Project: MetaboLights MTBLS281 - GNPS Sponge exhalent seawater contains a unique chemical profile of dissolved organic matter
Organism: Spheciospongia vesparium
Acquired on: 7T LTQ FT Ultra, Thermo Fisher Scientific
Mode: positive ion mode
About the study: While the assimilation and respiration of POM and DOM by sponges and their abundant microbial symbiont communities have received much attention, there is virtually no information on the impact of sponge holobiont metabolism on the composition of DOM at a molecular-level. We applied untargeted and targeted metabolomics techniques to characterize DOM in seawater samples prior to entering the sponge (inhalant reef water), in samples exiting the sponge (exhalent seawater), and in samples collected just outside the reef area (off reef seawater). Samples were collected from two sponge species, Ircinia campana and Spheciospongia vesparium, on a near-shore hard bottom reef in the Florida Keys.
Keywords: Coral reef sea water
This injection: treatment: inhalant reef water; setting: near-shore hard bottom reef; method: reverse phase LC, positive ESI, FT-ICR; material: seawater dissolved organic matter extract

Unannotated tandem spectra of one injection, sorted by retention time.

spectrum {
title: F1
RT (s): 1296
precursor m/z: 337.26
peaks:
319.073 <999>,
301.047 <143>,
291.106 <136>,
320.074 <112>,
309.233 <109>,
276.844 <53>,
292.078 <52>,
279.073 <52>,
151.172 <50>,
283.089 <47>,
302.139 <45>,
293.034 <42>,
241.193 <42>,
263.139 <41>,
244.845 <40>,
305.204 <39>,
175.156 <34>,
275.922 <31>,
256.925 <31>
}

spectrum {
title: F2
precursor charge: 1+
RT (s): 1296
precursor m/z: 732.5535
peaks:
714.069 <999>,
696.434 <325>,
476.322 <324>,
460.314 <319>,
478.175 <213>,
217.114 <198>,
652.651 <195>,
563.720 <167>,
255.284 <163>,
480.160 <159>,
630.342 <153>,
702.174 <147>,
587.537 <146>,
400.116 <134>,
427.279 <118>,
593.541 <118>,
688.290 <105>,
348.329 <101>,
642.784 <81>,
715.453 <80>,
381.288 <73>,
714.784 <68>,
508.275 <63>,
668.530 <62>,
605.633 <59>,
673.039 <56>,
626.956 <54>,
689.451 <48>,
579.333 <35>,
697.000 <32>,
466.250 <32>
}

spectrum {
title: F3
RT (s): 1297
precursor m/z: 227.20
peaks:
209.057 <999>,
108.990 <653>,
191.171 <534>,
94.961 <508>,
135.014 <453>,
185.097 <244>,
80.978 <225>,
121.063 <205>,
168.020 <193>,
149.111 <167>,
199.003 <140>,
181.020 <136>,
210.009 <129>,
66.950 <110>,
127.017 <106>,
195.150 <103>,
183.130 <101>,
218.092 <88>,
158.829 <81>,
107.124 <77>,
163.054 <74>,
83.014 <70>,
196.955 <59>,
185.973 <58>,
138.065 <57>,
169.115 <49>,
171.091 <47>,
90.955 <42>,
113.000 <40>,
164.897 <39>,
69.040 <34>,
156.915 <32>,
144.151 <31>,
191.902 <31>,
171.834 <31>
}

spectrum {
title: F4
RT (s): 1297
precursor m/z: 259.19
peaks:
241.019 <999>,
146.928 <507>,
129.059 <235>,
231.030 <209>,
242.155 <106>,
217.200 <96>,
213.132 <90>,
240.212 <87>,
216.162 <70>,
200.092 <69>,
201.143 <65>,
173.183 <64>,
199.158 <60>,
214.196 <60>,
218.064 <50>,
197.168 <44>,
118.987 <40>,
231.894 <37>,
223.108 <33>
}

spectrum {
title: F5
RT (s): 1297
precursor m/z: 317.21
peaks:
299.160 <999>,
271.190 <217>,
281.150 <120>,
257.107 <101>,
300.148 <79>,
289.225 <54>,
201.202 <53>,
252.853 <46>,
202.989 <45>,
285.231 <44>,
258.237 <39>,
273.044 <38>,
275.165 <37>,
274.106 <35>,
255.196 <34>,
229.092 <30>
}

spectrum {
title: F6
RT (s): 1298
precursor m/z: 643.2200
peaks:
624.861 <999>,
378.076 <494>,
607.121 <188>,
598.932 <188>,
598.086 <156>,
626.006 <152>,
250.086 <131>,
515.187 <108>,
584.498 <82>,
585.493 <76>,
526.427 <76>,
579.361 <75>,
512.030 <74>,
624.047 <70>,
516.053 <69>,
557.361 <65>,
615.274 <64>,
403.977 <58>,
537.644 <53>,
614.381 <53>,
525.730 <52>,
510.141 <49>,
441.185 <47>,
599.527 <46>,
608.348 <45>,
597.101 <44>,
461.381 <40>,
300.988 <39>,
524.967 <38>,
344.106 <33>,
267.197 <32>,
492.984 <31>
}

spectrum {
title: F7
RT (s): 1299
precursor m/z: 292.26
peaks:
219.121 <999>,
274.107 <519>,
275.128 <189>,
246.150 <113>,
231.917 <61>,
264.263 <56>,
249.881 <48>,
256.288 <48>,
178.142 <44>,
250.973 <31>
}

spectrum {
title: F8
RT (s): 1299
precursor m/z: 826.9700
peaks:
808.849 <999>,
808.194 <730>,
456.077 <382>,
747.278 <328>,
725.159 <303>,
766.745 <295>,
707.531 <264>,
347.211 <247>,
700.559 <203>,
431.513 <193>,
709.120 <149>,
781.972 <128>,
549.927 <127>,
593.413 <120>,
809.457 <119>,
698.365 <118>,
768.540 <113>,
735.210 <103>,
570.492 <103>,
451.127 <66>,
427.039 <55>,
379.134 <41>
}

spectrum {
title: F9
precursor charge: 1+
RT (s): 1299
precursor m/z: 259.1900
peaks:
242.098 <999>,
217.993 <234>,
232.138 <214>,
213.978 <197>,
200.036 <191>,
217.084 <184>,
243.132 <173>,
148.073 <139>,
147.050 <119>,
215.145 <102>,
129.023 <98>,
227.990 <85>,
245.105 <79>,
232.982 <76>,
216.247 <67>,
200.972 <62>,
231.238 <60>,
202.251 <57>,
190.006 <53>,
229.206 <52>,
166.191 <48>,
176.212 <48>,
230.109 <47>,
172.962 <42>,
204.176 <40>,
130.034 <40>,
158.812 <37>,
205.006 <34>,
186.124 <34>,
168.108 <32>,
219.079 <30>
}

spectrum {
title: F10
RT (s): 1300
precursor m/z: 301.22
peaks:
283.096 <999>,
255.118 <237>,
241.188 <161>,
265.248 <152>,
284.223 <119>,
227.120 <103>,
256.207 <96>,
223.193 <91>,
269.009 <91>,
256.932 <80>,
273.083 <76>,
259.125 <51>,
243.235 <49>,
213.220 <48>,
271.174 <44>,
201.202 <41>,
151.043 <41>,
205.112 <41>,
121.019 <40>,
260.131 <36>,
231.272 <36>,
172.831 <35>,
209.025 <33>,
185.175 <33>,
282.243 <30>,
189.123 <30>
}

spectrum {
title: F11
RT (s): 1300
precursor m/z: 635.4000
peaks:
635.408 <999>,
617.304 <169>,
463.378 <58>,
619.261 <35>,
608.375 <32>,
555.861 <25>,
507.755 <24>,
591.191 <24>,
600.232 <23>,
422.152 <19>,
572.050 <18>,
571.137 <18>,
554.402 <17>,
519.557 <17>,
547.179 <16>,
618.357 <14>,
599.114 <13>,
575.422 <13>,
474.011 <13>,
395.249 <13>,
509.575 <11>,
545.457 <11>,
559.495 <11>,
505.028 <10>,
375.422 <10>,
281.027 <9>,
557.026 <9>,
590.198 <8>,
593.209 <8>,
340.297 <8>,
553.199 <8>,
594.121 <8>,
202.044 <7>,
561.467 <7>,
391.959 <7>,
530.915 <6>
}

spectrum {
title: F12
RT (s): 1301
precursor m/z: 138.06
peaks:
96.057 <999>,
96.882 <378>,
110.035 <210>,
120.987 <153>,
120.088 <93>,
123.031 <40>
}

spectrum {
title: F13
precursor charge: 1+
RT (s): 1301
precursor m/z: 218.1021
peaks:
167.954 <999>,
200.028 <897>,
186.034 <609>,
176.921 <414>,
125.907 <373>,
176.120 <228>,
190.002 <219>,
138.052 <166>,
174.069 <165>,
171.887 <164>,
175.145 <154>,
189.173 <151>,
201.095 <139>,
173.178 <114>,
158.165 <76>,
139.979 <68>,
161.079 <66>,
162.004 <51>,
141.128 <51>,
185.212 <50>,
108.893 <50>,
202.960 <49>,
149.005 <42>,
142.949 <42>,
148.180 <39>,
120.840 <36>,
144.091 <35>,
159.802 <33>,
149.997 <30>
}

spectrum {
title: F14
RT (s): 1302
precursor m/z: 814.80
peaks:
778.439 <999>,
768.668 <823>,
796.215 <679>,
676.164 <532>,
752.392 <481>,
268.844 <372>,
601.317 <354>,
664.657 <313>,
673.770 <310>,
734.148 <225>,
797.446 <200>,
534.259 <187>,
335.285 <179>,
779.011 <177>,
610.029 <169>,
753.335 <132>,
682.966 <125>,
487.117 <109>,
616.297 <106>,
754.454 <104>,
552.361 <73>
}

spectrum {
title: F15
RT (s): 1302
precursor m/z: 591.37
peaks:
419.223 <999>,
573.238 <842>,
503.332 <184>,
463.289 <181>,
490.800 <154>,
574.229 <120>,
375.264 <117>,
545.595 <117>,
558.961 <110>,
420.278 <97>,
393.076 <61>,
555.587 <60>,
561.179 <53>,
547.336 <52>,
421.480 <48>,
433.153 <44>,
504.133 <39>,
537.056 <38>,
270.868 <36>,
515.073 <35>,
529.091 <35>,
452.394 <33>,
397.368 <33>,
475.120 <31>,
474.204 <30>
}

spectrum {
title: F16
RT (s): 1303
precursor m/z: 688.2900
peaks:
643.050 <999>,
625.202 <298>,
670.263 <261>,
669.473 <169>,
378.045 <142>,
652.496 <112>,
624.560 <100>,
386.334 <71>,
408.244 <56>,
385.078 <56>,
363.387 <50>,
585.406 <39>,
483.496 <38>,
644.145 <36>,
670.889 <35>,
403.891 <33>,
649.841 <30>
}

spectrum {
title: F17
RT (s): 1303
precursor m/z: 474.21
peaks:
456.176 <999>,
455.203 <437>,
438.132 <249>,
430.248 <227>,
457.157 <197>,
428.239 <142>,
360.272 <121>,
432.294 <99>,
412.240 <88>,
446.238 <87>,
429.255 <83>,
411.191 <79>,
413.827 <68>,
460.072 <63>,
376.301 <63>,
392.302 <61>,
413.081 <60>,
394.264 <53>,
270.081 <53>,
427.267 <48>,
395.125 <46>,
383.378 <45>,
410.349 <41>,
431.156 <35>,
409.394 <35>,
358.254 <35>,
391.344 <34>,
367.278 <33>,
368.456 <33>
}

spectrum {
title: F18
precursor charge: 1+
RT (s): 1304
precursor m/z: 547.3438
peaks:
547.342 <999>,
529.165 <181>,
375.302 <166>,
504.259 <40>,
511.224 <38>,
530.105 <38>,
483.018 <21>,
376.187 <17>,
459.359 <16>,
466.828 <16>,
415.051 <14>,
503.185 <13>,
368.400 <11>,
403.660 <10>,
441.096 <10>,
538.320 <10>,
487.108 <10>,
395.751 <10>,
419.185 <10>,
515.043 <9>,
458.335 <9>,
401.472 <8>,
377.142 <7>,
302.130 <6>,
449.382 <6>,
445.259 <6>,
469.196 <6>,
481.305 <6>,
465.308 <5>
}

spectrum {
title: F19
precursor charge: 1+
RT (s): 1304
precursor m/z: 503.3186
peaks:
485.174 <999>,
331.253 <832>,
459.129 <190>,
467.314 <146>,
471.077 <113>,
375.329 <104>,
486.535 <99>,
457.334 <89>,
486.016 <80>,
357.242 <67>,
418.018 <63>,
420.045 <62>,
443.186 <61>,
458.051 <60>,
415.332 <58>,
475.278 <57>,
412.181 <56>,
494.280 <55>,
460.165 <54>,
332.196 <47>,
243.242 <45>,
377.159 <44>,
422.976 <42>,
425.166 <42>,
444.395 <41>,
371.244 <37>,
341.388 <34>,
339.171 <33>,
363.078 <33>,
431.508 <32>,
329.038 <32>,
461.058 <32>
}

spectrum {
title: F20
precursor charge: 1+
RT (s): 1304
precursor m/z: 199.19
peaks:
181.030 <999>,
156.956 <181>,
171.157 <175>,
80.947 <169>,
95.001 <161>,
82.995 <157>,
98.038 <120>,
97.024 <116>,
93.069 <79>,
122.064 <74>,
109.045 <65>,
163.141 <50>,
140.065 <50>,
152.893 <46>,
128.984 <45>,
142.974 <41>,
99.933 <41>,
126.041 <41>,
167.166 <39>,
154.044 <39>,
121.061 <38>,
135.968 <35>,
135.129 <35>,
82.078 <34>,
67.061 <34>,
127.030 <33>,
83.969 <31>,
70.992 <31>
}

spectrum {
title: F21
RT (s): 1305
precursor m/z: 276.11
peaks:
258.105 <999>,
248.268 <166>,
230.165 <149>,
259.056 <142>,
217.211 <118>,
232.071 <99>,
216.043 <87>,
257.234 <87>,
240.267 <86>,
233.012 <85>,
234.168 <83>,
243.991 <80>,
176.211 <68>,
124.136 <54>,
159.138 <49>,
186.187 <43>,
138.143 <40>,
119.076 <37>,
205.208 <37>,
255.006 <35>,
198.028 <34>,
122.989 <32>,
221.108 <31>,
176.888 <31>,
198.914 <30>
}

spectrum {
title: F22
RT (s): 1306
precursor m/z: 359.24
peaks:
341.161 <999>,
340.267 <178>,
313.066 <125>,
314.230 <120>,
315.091 <119>,
299.077 <105>,
342.023 <87>,
316.169 <73>,
322.851 <50>,
213.126 <45>,
331.198 <45>,
238.202 <44>,
254.263 <44>,
267.175 <43>,
203.039 <41>,
297.213 <38>,
237.152 <37>,
221.106 <37>,
324.272 <37>,
262.246 <36>,
281.209 <34>,
185.236 <34>,
311.301 <34>,
329.398 <33>,
286.325 <32>,
217.234 <31>,
317.193 <31>,
161.109 <31>,
232.201 <30>
}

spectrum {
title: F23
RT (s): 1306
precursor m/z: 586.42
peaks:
568.216 <999>,
568.941 <618>,
569.490 <497>,
199.126 <454>,
578.634 <243>,
522.895 <176>,
550.066 <169>,
418.416 <154>,
538.558 <149>,
426.336 <138>,
504.404 <133>,
567.671 <123>,
549.155 <120>,
545.037 <98>,
386.332 <96>,
294.261 <93>,
543.280 <84>,
380.988 <81>,
540.753 <78>,
423.238 <74>,
528.223 <73>,
502.653 <71>,
551.173 <66>,
554.992 <65>,
446.659 <62>,
488.427 <62>,
410.144 <58>,
500.093 <55>,
350.369 <44>,
222.169 <44>,
456.376 <44>,
480.163 <41>,
362.167 <40>,
281.135 <31>
}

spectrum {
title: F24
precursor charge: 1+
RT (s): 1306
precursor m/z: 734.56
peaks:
716.224 <999>,
679.669 <392>,
716.810 <360>,
635.149 <214>,
707.134 <198>,
576.380 <187>,
334.233 <169>,
698.936 <163>,
673.157 <153>,
606.175 <143>,
549.079 <115>,
444.239 <113>,
395.923 <101>,
401.110 <99>,
689.289 <94>,
352.154 <92>,
490.292 <89>,
646.034 <81>,
648.664 <80>,
298.078 <76>,
660.203 <69>,
430.206 <67>,
619.365 <64>,
551.029 <61>,
299.858 <45>,
259.109 <44>,
463.785 <39>
}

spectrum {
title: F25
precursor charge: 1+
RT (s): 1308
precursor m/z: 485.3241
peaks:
467.113 <999>,
449.168 <482>,
468.070 <150>,
439.122 <131>,
357.265 <124>,
453.259 <105>,
204.999 <77>,
441.094 <71>,
327.279 <70>,
423.066 <64>,
301.101 <56>,
427.370 <53>,
329.177 <52>,
151.075 <43>,
411.479 <43>,
371.125 <43>,
273.137 <43>,
458.152 <41>,
421.323 <40>,
426.235 <40>,
457.156 <39>,
450.275 <37>,
366.355 <36>,
387.348 <35>,
304.227 <35>,
443.362 <33>,
441.843 <32>,
319.385 <31>,
306.337 <31>,
420.451 <30>
}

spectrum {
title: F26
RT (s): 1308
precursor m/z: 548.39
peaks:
485.270 <999>,
531.170 <881>,
530.178 <768>,
467.256 <558>,
449.375 <540>,
513.108 <335>,
505.400 <333>,
481.166 <255>,
459.369 <232>,
438.937 <211>,
375.199 <201>,
488.123 <189>,
521.052 <183>,
504.339 <182>,
503.029 <176>,
443.474 <166>,
515.909 <157>,
529.524 <151>,
387.302 <129>,
432.345 <126>,
401.383 <123>,
457.389 <122>,
512.321 <117>,
204.161 <114>,
214.117 <112>,
271.090 <105>,
524.534 <102>,
376.452 <97>,
371.995 <96>,
215.071 <95>,
442.118 <89>,
476.448 <86>,
466.539 <82>,
328.196 <75>,
160.957 <75>,
542.001 <71>
}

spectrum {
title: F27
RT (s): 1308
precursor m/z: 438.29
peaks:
420.085 <999>,
327.134 <492>,
421.208 <454>,
393.134 <249>,
376.359 <196>,
375.290 <191>,
402.213 <187>,
395.249 <170>,
394.359 <147>,
405.938 <124>,
392.344 <110>,
285.341 <93>,
178.049 <90>,
377.353 <82>,
299.127 <80>,
411.003 <72>,
279.213 <67>,
187.233 <63>,
388.003 <63>,
374.127 <61>,
357.180 <61>,
215.171 <60>,
378.040 <57>,
358.109 <56>,
341.380 <56>,
271.116 <56>,
277.090 <55>,
399.129 <52>,
196.237 <48>,
363.225 <45>,
310.996 <44>,
367.264 <43>,
228.938 <43>,
321.167 <43>,
307.001 <42>,
332.009 <42>
}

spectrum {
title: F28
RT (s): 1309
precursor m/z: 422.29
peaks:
405.051 <999>,
387.161 <625>,
404.151 <391>,
386.113 <101>,
377.177 <78>,
378.281 <65>,
340.345 <34>,
362.191 <31>
}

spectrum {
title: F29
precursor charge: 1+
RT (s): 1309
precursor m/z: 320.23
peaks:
302.016 <999>,
274.135 <249>,
180.202 <116>,
292.161 <105>,
303.023 <100>,
278.038 <82>,
258.281 <82>,
260.272 <81>,
284.205 <73>,
276.276 <72>,
218.120 <70>,
263.927 <59>,
288.225 <57>,
139.931 <56>,
204.221 <56>,
234.134 <52>,
293.254 <46>,
206.205 <45>,
210.201 <41>,
238.152 <41>,
152.097 <39>,
267.183 <36>,
178.102 <34>,
265.179 <32>,
311.205 <30>
}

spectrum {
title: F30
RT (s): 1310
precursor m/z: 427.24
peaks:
409.280 <999>,
408.755 <514>,
410.160 <352>,
381.408 <212>,
128.881 <173>,
383.094 <142>,
345.290 <108>,
382.158 <107>,
300.192 <106>,
363.046 <99>,
297.203 <94>,
269.128 <84>,
399.295 <82>,
367.959 <79>,
315.230 <78>,
175.104 <72>,
408.221 <72>,
347.231 <69>,
287.050 <65>,
251.205 <64>,
373.145 <57>,
290.982 <56>,
327.132 <56>,
371.056 <56>,
351.231 <55>,
352.228 <55>,
337.114 <54>,
394.405 <54>,
304.108 <53>,
281.301 <53>,
339.096 <51>,
301.359 <50>,
384.331 <48>,
378.227 <48>,
370.383 <46>,
239.890 <46>
}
